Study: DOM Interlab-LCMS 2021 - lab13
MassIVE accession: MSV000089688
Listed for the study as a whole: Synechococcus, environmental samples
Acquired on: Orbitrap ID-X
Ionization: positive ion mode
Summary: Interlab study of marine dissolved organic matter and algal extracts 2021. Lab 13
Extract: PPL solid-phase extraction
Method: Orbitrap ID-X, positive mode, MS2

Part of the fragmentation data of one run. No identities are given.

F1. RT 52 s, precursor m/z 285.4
#peak_mz;RelativeIntensity
285.4;999
197.3;193
270.4;155
239.3;151
252.4;115
225.3;109
224.3;94
239.4;82
226.4;52
244.3;33
253.4;25
195.3;22
138.2;15
193.3;12
56.1;12
285.4;12
245.3;4

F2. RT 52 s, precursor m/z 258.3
#peak_mz;RelativeIntensity
184.3;999
244.3;932
258.4;630
104.2;551
213.3;444
217.3;366
185.3;262
212.3;203
223.3;167
258.4;125
151.2;100
258.4;92
125.1;87
173.5;84
170.3;72
258.4;71
163.2;66
120.2;32
124.2;29

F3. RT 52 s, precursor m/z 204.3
#peak_mz;RelativeIntensity
138.2;999
126.2;549
84.1;464
144.2;430
96.1;205
98.2;183
168.2;109
204.3;89
97.1;87
60.1;83
186.3;81
204.3;66
109.1;66
204.3;64
204.3;59
69.1;58
204.4;55
81.1;52
85.1;51
71.1;50
80.1;40
127.2;38
61.1;35
145.2;22

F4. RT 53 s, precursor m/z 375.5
#peak_mz;RelativeIntensity
375.5;999
331.5;148
316.4;81
310.4;51
257.4;47
256.4;45
244.3;39
315.4;36
342.5;35
360.5;35
375.5;34
311.4;26
85.1;24
138.2;23
184.3;23
145.2;19
270.4;18
358.5;18
213.3;18
127.2;15
97.1;10
86.1;8

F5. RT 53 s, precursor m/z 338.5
#peak_mz;RelativeIntensity
338.5;999
160.3;425
174.3;312
306.5;247
338.5;224
338.5;194
320.5;179
74.1;176
88.2;173
118.2;167
192.3;165
85.1;128
98.2;108
144.2;102
142.2;96
173.5;85
87.1;80
127.2;65
97.1;46
115.2;40
293.3;36
73.1;29

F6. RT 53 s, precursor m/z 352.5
#peak_mz;RelativeIntensity
352.5;999
174.3;370
352.5;215
85.1;132
88.2;116
160.3;102
60.1;99
83.1;97
98.2;95
74.1;88
112.2;84
132.2;80
116.2;76
188.3;74
87.1;70
155.2;68
352.5;68
111.2;68
69.1;58
127.2;56
97.1;53
179.2;50
115.2;43
197.2;39
146.8;37
169.2;32

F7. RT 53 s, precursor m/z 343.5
#peak_mz;RelativeIntensity
343.5;999
297.4;105
328.5;82
297.4;68
310.4;65
255.4;58
283.4;54
85.1;54
282.4;46
127.2;33
145.2;33
87.1;26
253.4;26
97.1;24
73.1;24
163.2;23
247.4;23
311.4;23
251.4;21
284.4;20
193.3;19
91.1;15
69.1;13
115.2;11
61.1;8

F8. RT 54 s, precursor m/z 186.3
#peak_mz;RelativeIntensity
138.2;999
144.2;616
126.2;404
96.1;283
186.3;262
98.2;247
168.2;140
186.3;134
84.1;131
97.1;122
60.1;119
109.1;97
70.1;75
81.1;72
69.1;60
127.2;54
80.1;51
168.3;48
108.2;44
68.1;36
186.3;35
124.2;22

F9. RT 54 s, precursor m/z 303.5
#peak_mz;RelativeIntensity
303.5;999
288.4;161
303.4;154
285.4;120
303.4;69
229.3;57
244.3;53
303.4;52
257.4;49
228.3;46
285.4;38
286.4;37
303.4;35
271.4;33
263.3;30
84.1;29
197.3;28
58.1;28
146.8;24
165.1;23
146.9;23
146.8;20
70.0;19
97.1;19
125.1;18
263.3;18

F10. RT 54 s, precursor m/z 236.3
#peak_mz;RelativeIntensity
236.4;999
138.2;615
126.2;551
236.4;337
84.1;331
144.2;277
236.4;220
186.3;157
204.3;155
168.2;115
236.3;112
98.2;105
96.1;93
58.1;74
97.1;73
60.1;62
57.1;46
208.2;35
127.2;32
69.1;30
109.1;27
85.1;21
191.1;17
177.2;15
81.1;15
73.1;13

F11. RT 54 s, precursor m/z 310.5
#peak_mz;RelativeIntensity
310.5;999
292.4;649
310.5;360
130.2;299
278.4;274
74.1;220
116.2;157
260.4;157
87.1;146
274.4;140
310.5;133
173.5;116
158.2;102
310.4;87
88.2;85
58.1;80
135.2;77
97.1;77
127.2;75
115.2;75
85.1;64
123.2;54
103.1;53
69.1;53
81.1;44
139.2;38

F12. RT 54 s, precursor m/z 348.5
#peak_mz;RelativeIntensity
348.5;999
348.5;102
256.4;80
315.4;61
289.4;59
212.3;38
331.5;36
283.4;35
270.4;33
271.4;31
255.3;28
211.3;28
333.5;27
318.5;24
187.3;22
245.4;19
135.2;9

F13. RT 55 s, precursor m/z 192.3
#peak_mz;RelativeIntensity
74.1;999
160.3;657
192.3;655
128.1;492
118.2;484
192.3;431
192.3;376
98.2;280
88.2;231
100.1;177
146.2;171
100.2;164
174.3;163
86.1;149
102.2;146
119.2;145
142.2;139
84.1;126
99.1;111
118.2;111
105.1;85
151.2;62
87.1;58
69.0;52
108.1;51
100.1;40
170.1;36

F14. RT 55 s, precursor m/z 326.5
#peak_mz;RelativeIntensity
99.1;999
283.4;756
265.1;595
173.5;537
209.1;398
268.4;388
296.4;315
239.3;293
283.4;292
270.4;276
197.3;274
127.2;249
97.1;236
314.4;223
269.4;218
237.1;203
73.1;150
133.2;139
85.1;137
225.3;133
227.1;130
175.2;130
250.4;127
241.4;120
105.3;118
237.3;117
148.2;115
136.2;115

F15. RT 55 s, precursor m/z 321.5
#peak_mz;RelativeIntensity
321.5;999
303.5;314
162.3;298
321.5;244
321.4;211
194.3;194
262.4;181
193.3;145
289.4;142
253.4;124
290.4;118
125.2;109
87.1;101
235.3;98
304.4;97
285.4;95
135.2;92
275.1;70
85.1;65
146.8;59

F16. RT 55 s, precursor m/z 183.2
#peak_mz;RelativeIntensity
114.1;999
132.1;536
73.0;203
160.1;185
57.0;147
142.1;119
91.0;114
119.1;114
123.2;104
155.1;76
95.2;56
142.1;41
183.3;38
151.2;37
109.2;34
183.3;30
81.2;30
183.2;28
128.1;25
165.3;24
173.5;22
146.1;22
60.0;21
67.1;21
137.1;21

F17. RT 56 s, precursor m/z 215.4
#peak_mz;RelativeIntensity
152.1;999
134.1;688
95.2;412
114.2;381
93.0;317
119.2;300
81.2;285
137.2;271
156.2;202
114.1;197
133.2;192
132.1;181
215.3;178
132.1;170
137.3;155
126.2;146
150.1;142
109.2;139
93.2;137
57.1;136
84.1;134
165.3;132
215.4;126
97.1;124
175.1;111
91.0;81
142.1;70
93.0;62

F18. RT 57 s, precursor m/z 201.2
#peak_mz;RelativeIntensity
132.1;999
150.1;563
178.2;218
160.1;189
116.1;180
201.3;145
123.2;138
173.2;109
114.1;105
186.3;102
81.2;94
95.2;92
151.2;83
156.1;75
134.1;70
201.3;65
155.1;51
146.2;51
133.1;48
73.0;48
178.1;44
123.2;36
119.2;35
67.1;34
164.2;34
60.1;33
57.1;30
105.2;28

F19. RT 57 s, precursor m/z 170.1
#peak_mz;RelativeIntensity
115.1;999
129.1;559
128.2;555
83.1;506
111.2;495
56.0;442
84.1;318
97.1;282
170.3;258
110.2;237
82.1;227
86.1;173
170.3;143
147.1;129
55.1;127
152.2;106
170.2;100
98.2;72
60.1;60
170.3;54
124.2;50
114.1;39
138.1;32
129.1;29
69.1;29
125.1;27
112.1;24
88.9;21

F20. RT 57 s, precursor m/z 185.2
#peak_mz;RelativeIntensity
85.0;999
103.1;226
125.2;139
144.1;116
97.2;93
118.1;92
126.1;83
121.1;80
107.2;60
144.2;57
117.1;57
84.1;55
162.2;55
111.2;50
79.1;46
57.0;45
167.3;41
121.2;37
57.1;36
125.2;36
55.1;36
67.1;36
153.2;35
149.2;35
95.2;32
121.1;31
55.1;30
134.1;30

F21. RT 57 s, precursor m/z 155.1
#peak_mz;RelativeIntensity
114.1;999
73.0;938
91.0;817
132.1;592
109.1;182
114.2;110
155.1;88
155.3;68
81.2;39
95.1;38
109.2;36
127.2;36
155.2;33
73.1;33
67.1;32
150.1;28
109.2;27
95.2;27
105.1;25
146.1;23
85.1;21

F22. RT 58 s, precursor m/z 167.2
#peak_mz;RelativeIntensity
85.0;999
103.1;225
107.2;124
139.2;102
149.2;99
121.1;92
167.3;90
57.0;84
93.2;75
79.1;67
167.2;66
109.2;66
57.1;61
126.1;58
167.2;44
95.1;43
121.2;42
112.1;40
149.2;37
55.1;37
144.1;35
75.1;35
105.2;33
81.2;32
167.3;32
126.1;31
103.1;27
121.1;24

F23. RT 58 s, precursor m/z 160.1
#peak_mz;RelativeIntensity
132.1;999
150.1;538
114.1;473
73.0;356
91.0;193
57.0;167
116.1;118
160.3;107
60.1;78
160.2;75
74.1;64
155.1;56
71.0;53
86.1;46
88.1;40
142.1;37
59.1;37
102.2;34
134.1;33
101.2;31
160.1;31
84.1;31
100.2;31
142.2;28
87.1;28
90.1;27
77.2;27
56.0;27

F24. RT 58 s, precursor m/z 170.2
#peak_mz;RelativeIntensity
115.1;999
129.1;537
128.2;477
111.2;401
83.1;365
56.0;352
97.1;237
84.1;229
170.3;217
147.1;143
110.2;142
82.1;129
55.1;127
170.2;106
86.1;102
93.1;79
170.3;79
98.2;73
60.1;58
152.2;57
114.1;51
170.3;48
138.1;42
89.1;36
129.1;30
69.1;30
121.1;22

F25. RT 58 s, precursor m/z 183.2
#peak_mz;RelativeIntensity
85.0;999
103.1;213
144.1;122
118.1;96
97.2;94
126.1;83
121.1;75
125.2;75
117.1;74
162.2;64
107.2;55
167.3;50
84.1;48
111.2;45
55.1;44
81.2;35
57.0;35
153.2;34
83.1;33
67.1;33
121.1;31
121.2;31
149.2;31
57.1;31
79.1;28
100.1;25
134.1;25
144.2;24

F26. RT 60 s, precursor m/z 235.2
#peak_mz;RelativeIntensity
212.2;999
189.1;696
194.1;466
114.1;422
132.1;243
134.2;178
74.1;177
235.3;160
171.1;145
235.4;134
126.2;98
138.2;93
235.4;90
217.3;88
173.5;77
116.2;77
235.2;71
235.3;66
235.4;64
98.2;63
175.3;60
235.4;57
144.2;56
91.0;50
73.0;48
85.1;47
155.1;46
69.1;46

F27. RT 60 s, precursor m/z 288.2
#peak_mz;RelativeIntensity
288.5;999
209.1;888
70.1;721
288.4;298
175.3;295
173.5;293
227.1;291
288.4;272
288.5;247
265.1;242
121.1;226
288.4;195
271.4;181
237.1;179
229.4;157
60.1;148
167.2;145
191.1;129
112.2;125
287.9;125
247.1;122
74.1;118
181.2;116
86.2;104
255.1;80
73.1;60
213.8;56
162.1;55

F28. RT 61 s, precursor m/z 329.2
#peak_mz;RelativeIntensity
329.5;999
265.1;255
99.1;162
209.1;153
283.4;117
237.1;89
227.1;80
283.4;71
314.4;68
247.1;63
283.2;50
296.4;48
197.3;45
269.4;43
268.4;43
239.3;36
270.4;36
329.5;36
225.3;30
255.1;29
191.1;28
233.3;25
219.3;24
241.3;24
311.4;23
209.1;22
146.9;17
146.8;17

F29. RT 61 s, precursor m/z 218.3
#peak_mz;RelativeIntensity
138.2;999
126.2;273
96.1;234
84.1;165
115.1;118
218.3;108
98.2;102
177.1;102
168.2;100
218.4;91
195.2;90
140.2;82
158.2;77
144.2;57
200.3;52
218.3;48
97.1;45
111.2;43
69.1;41
60.1;39
109.1;37
182.3;34
81.1;33
218.2;28
133.1;28
132.1;25

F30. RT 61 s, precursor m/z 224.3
#peak_mz;RelativeIntensity
114.1;999
142.1;515
224.4;384
160.1;250
93.2;189
132.1;172
165.2;125
98.1;89
121.2;85
57.0;84
224.3;67
79.1;59
224.4;55
73.0;55
58.1;51
156.1;39
91.1;36
60.1;34
138.1;34
178.1;34
91.0;30
173.5;30
201.2;24
119.2;20

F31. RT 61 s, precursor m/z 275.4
#peak_mz;RelativeIntensity
275.4;999
260.4;173
200.3;137
275.4;56
229.3;50
167.2;42
227.3;40
213.3;39
138.2;33
211.3;23
201.3;22
212.2;21
228.3;20
126.2;20
239.3;19
215.3;18
184.2;18
275.3;15
114.1;13
194.1;11
69.1;9
124.2;9
166.2;8
154.2;8
132.1;8
212.3;7

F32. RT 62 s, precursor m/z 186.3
#peak_mz;RelativeIntensity
128.2;999
84.1;466
111.2;440
83.1;388
85.1;316
110.2;298
170.2;261
60.1;243
152.2;202
82.1;193
126.2;191
86.1;183
100.2;177
114.2;158
55.1;134
129.2;133
146.2;123
69.1;116
137.2;51

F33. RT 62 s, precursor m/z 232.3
#peak_mz;RelativeIntensity
232.3;999
84.1;751
126.2;557
214.3;433
232.4;401
83.1;330
111.2;320
232.4;313
200.3;302
58.1;290
177.1;275
98.2;273
95.1;271
154.2;243
140.2;228
232.3;227
128.2;225
60.1;205
150.1;202
69.1;197
133.1;188
132.1;169
85.1;155
168.1;154
115.1;100
105.1;100
154.2;99

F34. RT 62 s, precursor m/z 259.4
#peak_mz;RelativeIntensity
259.4;999
244.3;268
184.3;268
213.3;119
185.3;60
223.3;52
212.3;38
151.2;21
199.3;19
170.2;17
163.2;16
208.3;14
214.3;14
183.3;14
259.4;13
241.4;13

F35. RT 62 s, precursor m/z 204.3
#peak_mz;RelativeIntensity
138.2;999
126.2;461
144.2;388
84.1;369
96.1;202
98.2;160
168.2;101
186.3;81
97.1;76
60.1;75
109.1;60
204.3;55
204.3;48
69.1;42
81.1;41
127.2;36
80.1;27
70.1;27
61.1;27
204.3;25
204.4;25
71.1;25

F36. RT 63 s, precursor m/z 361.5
#peak_mz;RelativeIntensity
361.5;999
269.4;209
328.5;90
296.4;58
346.5;57
268.4;44
244.3;39
184.3;24
315.4;24
270.4;22
297.4;21
293.4;19
287.4;18
331.5;16
237.3;14
255.4;13

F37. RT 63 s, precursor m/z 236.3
#peak_mz;RelativeIntensity
138.2;999
126.2;597
144.2;360
84.1;332
186.3;212
204.3;188
168.2;186
236.4;186
96.1;125
98.2;121
97.1;73
60.1;70
236.4;62
236.3;53
127.2;40
109.1;36
236.3;32
99.1;29
116.2;26
69.1;25
177.1;21

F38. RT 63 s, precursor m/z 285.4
#peak_mz;RelativeIntensity
285.4;999
197.3;180
270.4;157
239.3;134
252.4;104
225.3;90
224.3;86
239.4;81
226.4;47
195.3;25
253.4;22
138.2;19
285.5;17
245.3;13
285.4;12
267.4;12
217.3;10
135.2;5
127.2;4

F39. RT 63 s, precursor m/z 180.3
#peak_mz;RelativeIntensity
180.3;999
180.3;221
107.2;194
121.2;76
120.2;43
110.1;35
57.0;24
148.2;22
180.3;20
180.2;17
153.2;16
162.3;11
137.2;11
128.2;7
114.1;6

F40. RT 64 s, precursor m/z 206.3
#peak_mz;RelativeIntensity
206.3;999
98.2;319
206.3;316
174.3;300
74.1;162
142.2;146
88.2;145
116.2;136
84.2;92
112.2;76
73.1;70
75.1;67
133.2;62
118.2;61
84.1;60
70.1;55
97.1;27
69.1;25
85.1;19
115.2;17

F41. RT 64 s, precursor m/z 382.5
#peak_mz;RelativeIntensity
138.2;999
204.3;932
126.2;802
186.3;653
382.6;597
144.2;402
168.2;355
190.3;279
98.2;268
84.1;260
382.5;254
170.2;235
174.3;233
188.3;167
88.2;160
111.2;160
85.1;119
97.1;103
127.2;88
69.1;65
146.9;57
146.8;53

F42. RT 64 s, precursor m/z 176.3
#peak_mz;RelativeIntensity
84.1;999
116.2;423
144.2;269
56.1;208
176.3;86
159.2;58
158.2;52
98.2;35
74.1;28
176.3;26
144.2;23
99.1;23

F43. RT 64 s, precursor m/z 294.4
#peak_mz;RelativeIntensity
294.5;999
262.4;715
294.4;583
294.4;368
276.4;244
244.4;238
212.2;171
70.1;155
294.5;129
294.3;125
116.2;119
173.5;107
134.2;94
128.2;90
184.3;84
212.3;84
258.4;83
111.2;83
132.1;80
85.1;71
69.1;58
97.1;46
127.2;46
230.2;44
115.2;39

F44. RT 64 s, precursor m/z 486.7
#peak_mz;RelativeIntensity
223.3;999
486.7;985
468.7;518
469.7;185
132.2;180
224.3;161
259.4;136
241.4;128
450.6;88
86.2;87
418.6;84
163.2;76
146.2;71
208.3;69
162.2;66
227.3;66
111.2;62
453.6;60
386.6;59
85.1;53
146.8;43
155.2;40
127.2;37
145.2;36
169.2;26
126.1;25
255.2;25
284.9;25

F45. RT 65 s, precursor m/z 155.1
#peak_mz;RelativeIntensity
114.1;999
73.0;911
91.0;869
132.1;623
109.1;187
95.1;99
95.1;95
155.1;87
114.2;56
155.2;53
99.1;47
155.2;45
67.1;42
71.1;37
155.3;36
81.2;32
109.2;31
155.3;30
150.1;28
155.3;28
127.2;26
137.2;25
127.2;24
123.1;23
95.2;22
55.1;22
109.2;21

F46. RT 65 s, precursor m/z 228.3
#peak_mz;RelativeIntensity
228.3;999
168.3;801
122.2;603
80.1;241
150.2;205
126.2;183
88.1;170
228.4;157
95.2;132
228.3;92
81.2;84
182.3;81
210.3;80
228.5;75
123.2;62
120.1;57
228.4;56
146.2;37
164.1;23
126.1;22
188.1;17

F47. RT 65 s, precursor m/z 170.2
#peak_mz;RelativeIntensity
128.2;999
170.3;768
111.2;709
83.1;594
115.1;591
65.1;368
110.2;345
129.1;340
152.3;332
82.1;300
138.2;285
56.0;245
86.1;233
170.2;216
84.1;209
97.1;208
170.3;201
55.1;199
129.1;184
152.2;150
124.2;143
93.1;80
147.1;76
99.1;76
170.2;71
69.1;46
55.1;43
170.2;32

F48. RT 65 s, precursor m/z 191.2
#peak_mz;RelativeIntensity
65.1;999
99.1;383
93.1;369
129.1;297
191.2;97
63.1;65
73.1;62
111.2;46
83.1;43
106.1;31
61.1;25
191.3;23
85.1;22

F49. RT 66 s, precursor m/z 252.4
#peak_mz;RelativeIntensity
252.4;999
127.2;697
252.4;552
212.2;180
132.1;104
194.1;94
252.4;91
103.1;86
252.3;85
95.1;77
199.3;71
252.4;70
185.2;70
97.1;65
234.3;62
167.2;59
230.2;54
139.2;51
230.2;45
124.2;45
111.2;44
115.2;40
234.4;35
192.3;34
171.1;34
192.3;34
206.3;32
173.5;29

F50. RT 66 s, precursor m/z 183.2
#peak_mz;RelativeIntensity
114.1;999
132.1;575
160.1;190
73.0;185
142.1;120
57.0;116
91.0;108
155.1;63
183.3;58
119.1;56
123.2;52
95.2;25
109.1;21
81.2;21

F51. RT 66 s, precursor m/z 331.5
#peak_mz;RelativeIntensity
331.5;999
316.4;225
256.4;195
257.4;119
285.4;82
129.2;64
149.2;40
173.5;35
209.3;34
331.5;26
295.4;26
284.4;24
225.3;19
152.2;18
309.2;18
272.4;18
99.1;18
249.1;18
84.2;17
267.1;16
205.1;14
227.2;10
225.1;9
135.2;9
